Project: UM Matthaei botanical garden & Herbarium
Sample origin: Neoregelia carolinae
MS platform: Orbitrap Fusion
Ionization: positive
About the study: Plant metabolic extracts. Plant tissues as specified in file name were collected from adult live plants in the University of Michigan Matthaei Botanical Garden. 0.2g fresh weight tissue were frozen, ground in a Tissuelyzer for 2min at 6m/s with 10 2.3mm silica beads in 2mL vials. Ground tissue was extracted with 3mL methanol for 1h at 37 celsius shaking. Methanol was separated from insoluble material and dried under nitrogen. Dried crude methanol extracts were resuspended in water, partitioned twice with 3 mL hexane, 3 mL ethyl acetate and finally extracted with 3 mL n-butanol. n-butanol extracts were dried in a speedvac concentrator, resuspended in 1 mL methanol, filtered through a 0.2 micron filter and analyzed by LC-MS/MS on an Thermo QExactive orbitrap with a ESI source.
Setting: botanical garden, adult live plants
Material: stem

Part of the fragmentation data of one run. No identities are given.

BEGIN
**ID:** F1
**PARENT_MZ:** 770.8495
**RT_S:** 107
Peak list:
158.964 = 15; 226.951 = 100; 294.938 = 8; 362.926 = 38; 430.913 = 27; 498.900 = 4;
566.888 = 2; 634.872 = 1
END

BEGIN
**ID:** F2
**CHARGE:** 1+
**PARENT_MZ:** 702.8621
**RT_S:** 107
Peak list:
90.977 = 10; 158.964 = 17; 226.951 = 100; 294.938 = 5; 362.926 = 18; 430.913 = 5
END

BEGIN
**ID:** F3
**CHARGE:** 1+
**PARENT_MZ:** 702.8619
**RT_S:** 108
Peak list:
90.977 = 9; 158.964 = 16; 226.951 = 100; 294.938 = 6; 362.926 = 19; 430.913 = 5
END

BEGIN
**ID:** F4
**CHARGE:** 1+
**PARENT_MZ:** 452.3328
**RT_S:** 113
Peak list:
144.102 = 91; 160.133 = 100; 191.801 = 7; 214.027 = 5; 244.222 = 5; 309.239 = 28;
337.095 = 12; 337.133 = 9; 337.216 = 6
END

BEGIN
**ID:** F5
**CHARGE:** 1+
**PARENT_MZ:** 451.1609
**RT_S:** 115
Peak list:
104.107 = 8; 136.062 = 19; 184.064 = 100; 268.103 = 17; 337.096 = 2
END

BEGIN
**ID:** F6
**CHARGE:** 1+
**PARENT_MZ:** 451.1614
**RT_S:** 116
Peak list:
55.986 = 2; 97.907 = 2; 99.003 = 3; 104.107 = 8; 136.062 = 17; 142.173 = 3;
184.063 = 100; 248.958 = 3; 268.103 = 17; 337.081 = 4; 337.121 = 10; 427.344 = 5
END

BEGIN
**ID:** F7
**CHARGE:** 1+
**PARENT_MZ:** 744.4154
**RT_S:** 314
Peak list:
78.028 = 6; 112.063 = 7; 337.082 = 12; 337.119 = 10; 548.172 = 9; 582.362 = 8;
636.409 = 8; 684.393 = 17; 744.411 = 100
END

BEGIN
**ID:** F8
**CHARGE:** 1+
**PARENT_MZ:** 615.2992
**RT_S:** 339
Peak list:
153.162 = 4; 185.042 = 15; 185.098 = 7; 197.810 = 5; 225.130 = 4; 337.033 = 5;
337.068 = 9; 337.104 = 7; 367.172 = 33; 371.166 = 20; 429.170 = 16; 481.244 = 5;
553.297 = 52; 571.297 = 8; 577.018 = 5; 615.297 = 100
END

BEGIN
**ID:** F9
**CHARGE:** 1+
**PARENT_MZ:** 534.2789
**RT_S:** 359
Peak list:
312.116 = 4; 340.111 = 15; 516.266 = 15; 534.278 = 100
END

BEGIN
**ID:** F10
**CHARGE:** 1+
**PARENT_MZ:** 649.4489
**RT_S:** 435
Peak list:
59.050 = 4; 177.088 = 100; 190.097 = 5; 193.120 = 33; 207.098 = 46; 223.130 = 91;
227.798 = 5; 253.140 = 59; 269.171 = 8
END

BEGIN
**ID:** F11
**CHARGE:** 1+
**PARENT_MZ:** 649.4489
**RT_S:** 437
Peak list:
59.050 = 3; 102.094 = 2; 131.106 = 6; 145.008 = 3; 177.088 = 100; 193.119 = 37;
207.099 = 54; 221.115 = 3; 223.130 = 100; 253.140 = 56; 269.171 = 6; 283.151 = 3;
299.182 = 4; 339.217 = 4; 514.548 = 3
END

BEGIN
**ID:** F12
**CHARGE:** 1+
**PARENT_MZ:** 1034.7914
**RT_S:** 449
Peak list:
116.107 = 13; 178.230 = 2; 227.879 = 1; 282.278 = 14; 300.289 = 39; 337.189 = 2;
337.223 = 2; 354.336 = 3; 372.346 = 100; 384.315 = 1; 488.447 = 2; 547.992 = 2;
665.146 = 2; 745.543 = 2; 745.676 = 2
END

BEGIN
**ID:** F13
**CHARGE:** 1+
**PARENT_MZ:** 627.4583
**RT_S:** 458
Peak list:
95.086 = 1; 107.086 = 1; 310.354 = 1; 313.272 = 3; 315.193 = 30; 371.219 = 19;
443.257 = 1; 509.306 = 2; 627.467 = 100
END

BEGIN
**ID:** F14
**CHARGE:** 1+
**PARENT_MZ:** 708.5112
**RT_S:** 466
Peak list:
57.071 = 2; 177.054 = 2; 439.202 = 12; 462.980 = 1; 495.265 = 90; 551.328 = 100;
607.390 = 85; 663.453 = 60
END

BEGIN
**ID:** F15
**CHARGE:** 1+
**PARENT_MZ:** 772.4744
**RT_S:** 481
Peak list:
81.070 = 4; 95.086 = 3; 97.101 = 3; 109.101 = 2; 111.044 = 3; 123.117 = 2;
135.117 = 2; 137.060 = 19; 147.117 = 2; 161.096 = 2; 163.111 = 2; 179.106 = 2;
184.073 = 17; 203.179 = 4; 221.191 = 2; 231.173 = 10; 249.184 = 17; 262.252 = 3;
277.179 = 100; 295.190 = 19; 306.280 = 3; 313.271 = 5; 320.222 = 5; 337.273 = 23;
351.216 = 15; 575.503 = 2; 613.446 = 80; 631.456 = 14
END

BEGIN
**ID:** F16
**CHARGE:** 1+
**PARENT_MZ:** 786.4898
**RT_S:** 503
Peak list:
60.081 = 2; 67.055 = 2; 81.070 = 3; 86.097 = 3; 95.086 = 4; 111.044 = 3;
123.117 = 2; 125.059 = 2; 135.117 = 2; 137.059 = 19; 137.132 = 2; 163.111 = 2;
184.073 = 93; 185.076 = 3; 186.077 = 2; 203.179 = 5; 213.163 = 2; 231.174 = 11;
249.184 = 15; 263.237 = 2; 277.179 = 100; 295.190 = 20; 320.221 = 6; 337.273 = 4;
351.216 = 3; 613.445 = 61; 645.472 = 38; 754.460 = 2
END
